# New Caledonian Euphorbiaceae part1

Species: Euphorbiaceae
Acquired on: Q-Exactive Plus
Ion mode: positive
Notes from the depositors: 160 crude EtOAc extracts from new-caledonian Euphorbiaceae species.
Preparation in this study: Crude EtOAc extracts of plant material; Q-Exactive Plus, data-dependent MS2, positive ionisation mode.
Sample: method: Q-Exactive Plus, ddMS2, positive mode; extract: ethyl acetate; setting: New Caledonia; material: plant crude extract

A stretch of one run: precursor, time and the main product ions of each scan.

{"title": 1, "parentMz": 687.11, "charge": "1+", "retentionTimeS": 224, "msms": [[147.0438, 100], [355.9966, 24], [371.0208, 32], [389.0313, 97], [390.0347, 31], [407.0425, 24], [416.9515, 25], [431.9765, 24], [551.0264, 70], [552.0322, 94]]}

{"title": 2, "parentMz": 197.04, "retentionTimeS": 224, "msms": [[136.0153, 19], [154.0258, 24], [164.0100, 13], [182.0206, 100], [183.0242, 6]]}

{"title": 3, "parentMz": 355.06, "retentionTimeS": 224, "msms": [[63.9893, 100], [197.0450, 15], [200.9946, 47], [202.9959, 69], [205.0502, 26], [210.0004, 73], [216.0171, 12], [219.0056, 40], [225.0235, 29], [309.0733, 12]]}

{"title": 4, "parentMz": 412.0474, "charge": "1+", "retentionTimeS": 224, "msms": [[252.9797, 37], [270.9904, 37], [289.0011, 20], [355.9985, 100], [357.0026, 15], [371.0215, 20], [374.0092, 23], [389.0327, 62], [403.0121, 20], [407.0436, 23]]}

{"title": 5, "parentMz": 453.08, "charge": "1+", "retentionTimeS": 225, "msms": [[252.9798, 17], [270.9906, 15], [355.9986, 67], [357.0027, 19], [371.0218, 19], [374.0097, 16], [389.0327, 100], [390.0357, 16], [403.0119, 33], [407.0435, 45]]}

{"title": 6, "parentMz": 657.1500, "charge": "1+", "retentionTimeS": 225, "msms": [[549.0985, 100], [550.1002, 17], [596.1272, 15], [613.1304, 47], [614.1323, 9], [625.1288, 11], [627.1076, 9], [641.1252, 99], [642.1316, 53], [657.1559, 95]]}

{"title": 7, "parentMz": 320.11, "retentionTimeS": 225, "msms": [[147.0443, 5], [148.0477, 4], [183.0248, 4], [184.0261, 7], [197.0450, 35], [198.0484, 58], [199.0499, 100], [200.0523, 11]]}

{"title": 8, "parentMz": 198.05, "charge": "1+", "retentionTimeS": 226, "msms": [[136.0158, 28], [154.0264, 23], [164.0107, 21], [182.0213, 100], [183.0247, 16], [198.0482, 27]]}

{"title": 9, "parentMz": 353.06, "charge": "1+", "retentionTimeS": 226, "msms": [[63.8871, 74], [130.1165, 5], [159.1007, 4], [160.8062, 5], [233.0064, 100], [237.1452, 4], [254.7456, 4], [265.2440, 4], [311.0522, 5]]}

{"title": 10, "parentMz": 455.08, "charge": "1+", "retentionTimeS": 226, "msms": [[330.0040, 100], [331.0069, 14], [345.0276, 73], [348.0161, 15], [357.0009, 18], [357.9998, 25], [361.9944, 15], [363.0378, 13], [389.9881, 17], [390.0361, 18]]}

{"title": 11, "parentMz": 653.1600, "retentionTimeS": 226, "msms": [[202.9955, 83], [204.0004, 5], [219.0262, 6], [221.0060, 7], [323.0533, 100], [324.0565, 7], [338.0768, 16]]}

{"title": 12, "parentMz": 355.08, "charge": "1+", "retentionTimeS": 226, "msms": [[175.0002, 5], [202.9956, 100], [205.0491, 4], [209.9995, 5], [221.0070, 4], [255.9897, 5], [309.0744, 47]]}

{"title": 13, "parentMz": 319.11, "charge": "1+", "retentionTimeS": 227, "msms": [[147.0444, 6], [148.0477, 6], [182.0213, 8], [183.0248, 8], [197.0449, 85], [198.0482, 100], [199.0497, 23]]}

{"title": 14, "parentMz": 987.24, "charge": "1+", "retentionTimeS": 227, "msms": [[147.0444, 10], [340.0260, 8], [355.0484, 8], [358.0367, 25], [373.0601, 37], [376.0475, 7], [391.0710, 100], [392.0748, 10], [409.0817, 21], [551.0887, 9]]}

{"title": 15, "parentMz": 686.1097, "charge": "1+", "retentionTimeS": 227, "msms": [[147.0443, 69], [371.0215, 35], [389.0327, 100], [404.9909, 24], [407.0437, 22], [415.9474, 15], [517.0595, 19], [536.0051, 21], [551.0285, 99], [552.0320, 19]]}

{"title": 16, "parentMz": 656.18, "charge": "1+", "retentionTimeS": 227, "msms": [[147.0444, 26], [400.0288, 10], [549.0991, 99], [596.1321, 17], [599.1132, 8], [613.1288, 44], [625.1276, 12], [627.1109, 11], [641.1256, 100], [642.1326, 46]]}

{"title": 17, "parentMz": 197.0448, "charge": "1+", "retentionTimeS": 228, "msms": [[136.0158, 19], [154.0264, 9], [164.0107, 20], [182.0213, 65], [183.0249, 4], [197.0449, 100]]}

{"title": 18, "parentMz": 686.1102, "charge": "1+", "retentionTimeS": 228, "msms": [[147.0444, 76], [371.0220, 37], [389.0327, 100], [390.0363, 34], [404.9907, 23], [407.0434, 24], [415.9481, 17], [517.0581, 15], [551.0285, 84], [552.0326, 58]]}

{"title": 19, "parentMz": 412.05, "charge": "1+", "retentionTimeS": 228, "msms": [[252.9797, 28], [270.9902, 42], [289.0011, 19], [355.9982, 100], [357.0020, 15], [371.0214, 18], [374.0091, 20], [389.0324, 51], [403.0115, 15], [407.0439, 23]]}

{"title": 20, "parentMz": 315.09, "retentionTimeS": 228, "msms": [[167.0340, 17], [193.0501, 11], [196.0370, 18], [197.0448, 67], [199.0240, 50], [254.0580, 13], [259.0967, 13], [282.0527, 51], [300.0631, 34], [315.0867, 100]]}

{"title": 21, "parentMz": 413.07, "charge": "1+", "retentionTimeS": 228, "msms": [[252.9801, 32], [270.9907, 50], [289.0011, 19], [330.0035, 51], [355.9982, 100], [357.0011, 42], [371.0219, 19], [374.0089, 24], [389.0324, 47], [390.0350, 20]]}

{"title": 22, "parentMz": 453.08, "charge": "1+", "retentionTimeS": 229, "msms": [[252.9803, 11], [270.9897, 17], [355.9980, 66], [357.0028, 13], [371.0214, 24], [374.0088, 15], [389.0320, 100], [390.0350, 15], [403.0114, 39], [407.0426, 44]]}

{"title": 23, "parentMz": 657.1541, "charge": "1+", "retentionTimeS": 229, "msms": [[64.0249, 13], [549.0969, 100], [550.1030, 12], [596.1249, 16], [613.1281, 46], [625.1273, 12], [641.1231, 95], [642.1292, 58], [643.1324, 11], [657.1541, 84]]}

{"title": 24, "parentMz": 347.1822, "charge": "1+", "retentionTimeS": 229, "msms": [[177.0547, 11], [195.9820, 5], [197.0443, 100], [198.0465, 4], [245.9467, 4], [347.1828, 66]]}

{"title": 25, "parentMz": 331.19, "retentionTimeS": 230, "msms": [[301.0343, 100], [302.0376, 14], [316.0578, 81], [317.0607, 12], [331.1869, 8]]}

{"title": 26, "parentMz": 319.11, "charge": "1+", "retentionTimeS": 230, "msms": [[147.0441, 6], [148.0475, 6], [182.0210, 8], [183.0244, 7], [197.0446, 86], [198.0479, 100], [199.0494, 25]]}

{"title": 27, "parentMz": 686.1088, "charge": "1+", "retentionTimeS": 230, "msms": [[147.0440, 68], [371.0212, 35], [389.0318, 100], [404.9905, 26], [407.0423, 24], [517.0585, 20], [525.0485, 15], [536.0048, 19], [551.0275, 96], [552.0307, 18]]}

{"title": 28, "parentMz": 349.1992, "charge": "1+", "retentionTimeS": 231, "msms": [[88.0966, 3], [167.0339, 4], [197.0447, 16], [198.0476, 10], [210.0244, 4], [221.1150, 3], [229.0493, 3], [251.1255, 6], [345.9378, 3], [349.1992, 100]]}

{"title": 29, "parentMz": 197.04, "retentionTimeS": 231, "msms": [[136.0155, 23], [154.0261, 21], [164.0104, 19], [165.0547, 12], [182.0210, 100], [183.0244, 6]]}

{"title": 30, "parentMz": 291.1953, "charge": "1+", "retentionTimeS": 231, "msms": [[81.0704, 84], [93.0702, 84], [119.0857, 94], [131.0856, 71], [133.1014, 100], [135.0805, 80], [147.0806, 75], [149.0961, 97], [161.0962, 84], [273.1851, 87]]}

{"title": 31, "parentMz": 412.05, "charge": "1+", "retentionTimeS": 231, "msms": [[252.9791, 25], [270.9898, 41], [289.0004, 20], [355.9977, 100], [357.0021, 14], [371.0210, 15], [374.0088, 21], [389.0318, 59], [403.0111, 15], [407.0428, 22]]}

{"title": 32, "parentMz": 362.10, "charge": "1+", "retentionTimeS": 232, "msms": [[123.0443, 12], [163.0390, 55], [164.0423, 10], [167.0339, 100], [168.0373, 16], [245.0808, 75], [246.0842, 23], [273.0757, 45], [274.0791, 17], [301.0706, 15]]}

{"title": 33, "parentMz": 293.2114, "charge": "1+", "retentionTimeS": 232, "msms": [[55.0550, 27], [67.0549, 22], [81.0704, 30], [83.0861, 19], [93.0703, 22], [95.0496, 100], [107.0858, 24], [149.0961, 27], [163.1118, 38], [293.2109, 74]]}

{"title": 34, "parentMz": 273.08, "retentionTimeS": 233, "msms": [[119.0857, 5], [131.0854, 5], [133.1012, 5], [153.0182, 4], [161.0961, 5], [163.0389, 71], [164.0421, 5], [227.0702, 8], [245.0807, 100], [246.0840, 11]]}

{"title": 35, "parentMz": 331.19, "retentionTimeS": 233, "msms": [[298.0465, 8], [301.0341, 100], [302.0381, 13], [316.0576, 77], [317.0608, 11], [331.1855, 4]]}

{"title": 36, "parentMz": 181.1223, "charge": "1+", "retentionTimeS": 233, "msms": [[55.0549, 19], [93.0703, 17], [107.0858, 27], [111.0443, 100], [125.0598, 31], [135.0805, 21], [135.1168, 24], [145.1011, 20], [163.1116, 19], [181.1223, 27]]}

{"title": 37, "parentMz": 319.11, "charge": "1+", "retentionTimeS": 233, "msms": [[147.0440, 6], [148.0473, 5], [167.0338, 6], [182.0209, 6], [183.0242, 6], [197.0444, 86], [198.0478, 100], [199.0492, 24], [200.0313, 5], [245.0806, 6]]}

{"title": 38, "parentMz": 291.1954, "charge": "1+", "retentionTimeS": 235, "msms": [[81.0704, 88], [107.0859, 69], [119.0857, 79], [133.1013, 97], [135.0805, 78], [145.1009, 75], [147.0804, 79], [149.0960, 78], [161.0958, 81], [273.1850, 100]]}

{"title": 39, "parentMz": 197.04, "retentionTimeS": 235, "msms": [[136.0155, 16], [154.0260, 26], [164.0103, 11], [182.0209, 100], [183.0244, 6]]}

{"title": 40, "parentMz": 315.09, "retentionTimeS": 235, "msms": [[167.0339, 9], [193.0496, 6], [199.0237, 4], [256.0728, 5], [259.0963, 8], [271.0600, 13], [299.0549, 13], [300.0627, 50], [301.0663, 5], [315.0862, 100]]}

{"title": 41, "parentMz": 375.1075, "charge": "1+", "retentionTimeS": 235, "msms": [[107.0495, 6], [167.0339, 17], [185.0444, 8], [193.0496, 25], [197.0444, 100], [198.0479, 6], [255.0651, 9], [256.0728, 19], [259.0964, 38], [287.0911, 12]]}

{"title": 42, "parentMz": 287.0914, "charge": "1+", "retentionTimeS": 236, "msms": [[167.0339, 29], [193.0496, 83], [199.0754, 7], [227.0701, 12], [241.0494, 8], [255.0652, 23], [256.0729, 72], [257.0761, 8], [259.0964, 100], [260.0999, 11]]}

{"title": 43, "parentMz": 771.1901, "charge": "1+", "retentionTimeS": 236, "msms": [[64.0308, 30], [64.0346, 21], [219.0258, 31], [287.0930, 7], [309.0734, 100], [310.0756, 6], [337.0682, 24], [397.0893, 78], [398.0943, 16]]}

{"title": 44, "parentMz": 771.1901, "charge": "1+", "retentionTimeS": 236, "msms": [[64.0950, 35], [219.0269, 33], [309.0736, 100], [310.0771, 27], [337.0696, 30], [397.0902, 57], [398.0944, 27], [417.0750, 25], [609.1008, 13], [653.1245, 12]]}

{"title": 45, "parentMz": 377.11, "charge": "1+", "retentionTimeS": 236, "msms": [[167.0343, 23], [193.0500, 26], [194.0534, 25], [197.0449, 100], [198.0483, 91], [199.0499, 30], [256.0711, 20], [257.0764, 28], [259.0974, 20], [260.1004, 55]]}

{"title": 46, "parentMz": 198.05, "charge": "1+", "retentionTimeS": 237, "msms": [[136.0159, 33], [154.0264, 16], [164.0108, 31], [165.0142, 4], [182.0214, 100], [183.0248, 16], [198.0483, 28]]}

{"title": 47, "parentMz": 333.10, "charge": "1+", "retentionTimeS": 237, "msms": [[107.0497, 43], [193.0500, 68], [197.0449, 100], [256.0734, 37], [259.0970, 60], [272.0685, 24], [288.0590, 22], [316.0551, 19], [317.0615, 77], [318.0640, 25]]}

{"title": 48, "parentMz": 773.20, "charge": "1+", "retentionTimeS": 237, "msms": [[309.0736, 53], [310.0771, 47], [397.0912, 33], [398.0944, 33], [417.0774, 100], [609.0974, 42], [610.1022, 33], [625.1300, 29], [638.0989, 31], [653.1237, 47]]}

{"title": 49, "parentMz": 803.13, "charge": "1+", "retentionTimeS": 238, "msms": [[387.0164, 37], [401.0361, 100], [412.9960, 58], [413.9995, 21], [550.0207, 56], [625.0446, 62], [640.0667, 44], [653.0369, 23], [667.0546, 38], [668.0578, 39]]}

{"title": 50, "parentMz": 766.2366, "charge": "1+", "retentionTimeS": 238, "msms": [[137.0918, 4], [167.0348, 4], [193.0502, 17], [197.0449, 100], [256.0740, 7], [259.0974, 20], [287.0924, 58], [315.0869, 14], [389.0526, 4]]}

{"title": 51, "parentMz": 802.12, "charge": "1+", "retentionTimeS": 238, "msms": [[387.0172, 35], [401.0329, 59], [412.9961, 100], [550.0215, 35], [625.0434, 40], [639.0605, 24], [640.0666, 26], [652.0316, 22], [667.0547, 91], [668.0587, 23]]}

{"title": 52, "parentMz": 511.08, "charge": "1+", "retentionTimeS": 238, "msms": [[357.0434, 31], [359.0223, 22], [362.0094, 8], [383.0229, 9], [387.0161, 11], [401.0333, 100], [402.0361, 19], [405.0264, 11], [409.0009, 14], [440.9901, 12]]}

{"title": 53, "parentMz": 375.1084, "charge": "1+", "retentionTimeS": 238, "msms": [[107.0501, 6], [167.0342, 18], [193.0500, 24], [197.0449, 100], [198.0483, 6], [255.0661, 7], [256.0733, 16], [259.0968, 37], [287.0927, 11], [315.0873, 6]]}

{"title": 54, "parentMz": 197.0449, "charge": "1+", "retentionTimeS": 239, "msms": [[136.0158, 17], [154.0263, 7], [164.0107, 19], [182.0213, 62], [183.0247, 4], [197.0449, 100]]}

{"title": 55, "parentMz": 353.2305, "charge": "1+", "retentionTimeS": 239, "msms": [[81.0703, 2], [95.0866, 1], [184.7743, 2], [200.9543, 1], [338.0365, 17], [353.2306, 100]]}

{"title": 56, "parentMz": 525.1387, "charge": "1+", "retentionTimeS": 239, "msms": [[191.0703, 4], [192.0779, 8], [272.0309, 4], [287.0545, 74], [288.0581, 9], [301.0341, 7], [315.0495, 100], [316.0551, 24], [317.0648, 12], [507.1292, 6]]}

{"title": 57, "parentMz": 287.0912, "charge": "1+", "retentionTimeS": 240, "msms": [[167.0338, 24], [193.0495, 82], [199.0751, 6], [227.0699, 12], [241.0491, 8], [255.0650, 24], [256.0727, 74], [257.0757, 8], [259.0963, 100], [260.0997, 11]]}

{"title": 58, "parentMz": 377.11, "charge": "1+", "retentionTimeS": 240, "msms": [[167.0338, 22], [193.0497, 27], [194.0531, 25], [197.0445, 100], [198.0479, 90], [199.0494, 30], [256.0703, 18], [257.0760, 28], [259.0966, 20], [260.0998, 54]]}

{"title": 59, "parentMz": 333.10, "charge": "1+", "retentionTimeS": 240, "msms": [[107.0494, 43], [193.0495, 66], [197.0444, 100], [256.0727, 33], [259.0962, 59], [272.0675, 24], [286.0833, 10], [316.0543, 11], [317.0606, 34], [318.0631, 12]]}

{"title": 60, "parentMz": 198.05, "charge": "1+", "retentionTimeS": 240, "msms": [[136.0154, 19], [154.0259, 32], [164.0102, 12], [182.0208, 100], [183.0242, 16], [198.0477, 31]]}
